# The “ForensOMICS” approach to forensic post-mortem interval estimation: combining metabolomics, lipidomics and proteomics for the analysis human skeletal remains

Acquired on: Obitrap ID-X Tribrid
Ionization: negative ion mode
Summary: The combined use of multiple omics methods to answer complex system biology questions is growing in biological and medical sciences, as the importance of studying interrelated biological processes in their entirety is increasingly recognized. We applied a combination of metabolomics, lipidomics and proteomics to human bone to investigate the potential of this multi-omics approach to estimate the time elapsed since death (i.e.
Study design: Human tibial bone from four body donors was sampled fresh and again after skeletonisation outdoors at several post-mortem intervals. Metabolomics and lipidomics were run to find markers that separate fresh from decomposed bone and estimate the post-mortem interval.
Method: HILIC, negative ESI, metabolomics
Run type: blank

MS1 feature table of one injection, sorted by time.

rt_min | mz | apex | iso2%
7.58 | 378.083 | 7.6e3 | -
7.58 | 112.981 | 9.8e3 | -
7.61 | 146.973 | 8.5e3 | -
7.62 | 123.902 | 5.5e4 | -
7.63 | 262.912 | 1.3e4 | -
7.63 | 446.877 | 7.5e3 | -
7.64 | 123.902 | 6.0e4 | -
7.65 | 173.406 | 1.1e4 | -
7.66 | 260.916 | 2.3e4 | -
7.67 | 163.006 | 1.2e4 | -
7.67 | 115.921 | 2.2e4 | -
7.69 | 138.988 | 1.6e4 | -
7.69 | 184.993 | 1.0e4 | -
7.72 | 466.890 | 7.3e3 | -
7.73 | 390.881 | 8.7e3 | -
7.75 | 324.948 | 1.0e4 | -
7.77 | 112.990 | 1.9e4 | -
7.77 | 146.973 | 7.6e3 | -
7.78 | 121.030 | 1.7e4 | -
7.78 | 514.865 | 8.1e3 | -
7.79 | 132.868 | 6.6e4 | -
7.79 | 123.902 | 6.5e4 | -
7.80 | 163.024 | 1.1e4 | -
7.80 | 411.905 | 8.5e3 | -
7.82 | 171.874 | 1.0e4 | -
7.83 | 117.000 | 1.2e4 | -
7.83 | 113.989 | 3.8e4 | -
7.84 | 118.993 | 6.5e4 | -
7.84 | 146.973 | 8.0e3 | -
7.85 | 103.040 | 7.4e3 | -
7.87 | 237.951 | 9.5e3 | -
7.87 | 240.871 | 8.7e3 | -
7.87 | 114.936 | 9.6e3 | -
7.87 | 164.035 | 8.3e3 | -
7.88 | 261.914 | 3.3e4 | -
7.91 | 129.019 | 2.0e4 | -
7.91 | 160.936 | 8.3e3 | -
7.92 | 112.990 | 2.2e4 | -
7.93 | 329.901 | 3.5e4 | -
7.93 | 364.928 | 8.2e3 | -
7.99 | 112.981 | 1.1e4 | -
8.00 | 315.181 | 9.7e3 | -
8.02 | 123.902 | 5.7e4 | -
8.02 | 239.987 | 8.8e3 | -
8.03 | 268.130 | 7.6e3 | -
8.03 | 114.990 | 1.3e4 | -
8.04 | 111.020 | 8.9e3 | -
8.04 | 155.010 | 1.3e4 | -
8.06 | 283.264 | 7.2e3 | -
8.06 | 112.999 | 1.3e4 | -
8.07 | 168.981 | 1.4e4 | -
8.08 | 123.902 | 5.2e4 | -
8.08 | 128.960 | 1.3e4 | -
8.09 | 114.936 | 8.0e3 | -
8.10 | 112.981 | 1.1e4 | -
8.12 | 123.902 | 5.4e4 | -
8.13 | 534.926 | 7.3e3 | -
8.14 | 112.981 | 9.3e3 | -
8.16 | 112.989 | 2.3e4 | -
8.17 | 119.947 | 2.1e4 | -
8.18 | 533.865 | 8.5e3 | -
8.18 | 114.936 | 7.5e3 | -
8.20 | 116.035 | 1.2e4 | -
8.20 | 122.025 | 3.1e4 | -
8.22 | 259.001 | 7.4e3 | -
8.22 | 605.887 | 7.3e3 | -
8.23 | 112.981 | 1.2e4 | -
8.23 | 468.897 | 1.2e4 | -
8.24 | 532.866 | 8.4e3 | -
8.24 | 355.082 | 7.6e3 | -
8.25 | 113.989 | 4.3e4 | -
8.26 | 123.902 | 5.0e4 | -
8.26 | 112.991 | 1.4e4 | -
8.27 | 173.409 | 1.1e4 | -
8.28 | 466.939 | 1.2e4 | -
8.28 | 243.160 | 7.9e3 | -
8.29 | 310.931 | 1.5e4 | -
8.29 | 173.407 | 1.2e4 | -
8.29 | 446.906 | 8.7e3 | -
8.30 | 330.963 | 1.6e4 | -
8.30 | 113.000 | 1.2e4 | -
8.31 | 588.898 | 1.3e4 | -
8.31 | 398.951 | 1.2e4 | -
8.32 | 242.943 | 1.7e4 | -
8.32 | 385.939 | 1.0e4 | -
8.32 | 520.910 | 2.5e4 | -
8.32 | 490.900 | 8.3e3 | -
8.32 | 536.884 | 8.1e3 | -
8.32 | 558.888 | 7.7e3 | -
8.33 | 332.922 | 2.2e4 | -
8.33 | 137.024 | 1.9e4 | -
8.33 | 264.934 | 1.7e4 | -
8.33 | 378.918 | 1.2e4 | -
8.33 | 452.923 | 5.8e4 | -
8.33 | 400.909 | 1.6e4 | -
8.33 | 526.856 | 9.6e3 | -
8.34 | 174.956 | 3.8e4 | -
8.34 | 157.012 | 1.6e4 | -
8.34 | 252.979 | 1.2e4 | -
8.34 | 424.928 | 1.1e4 | -
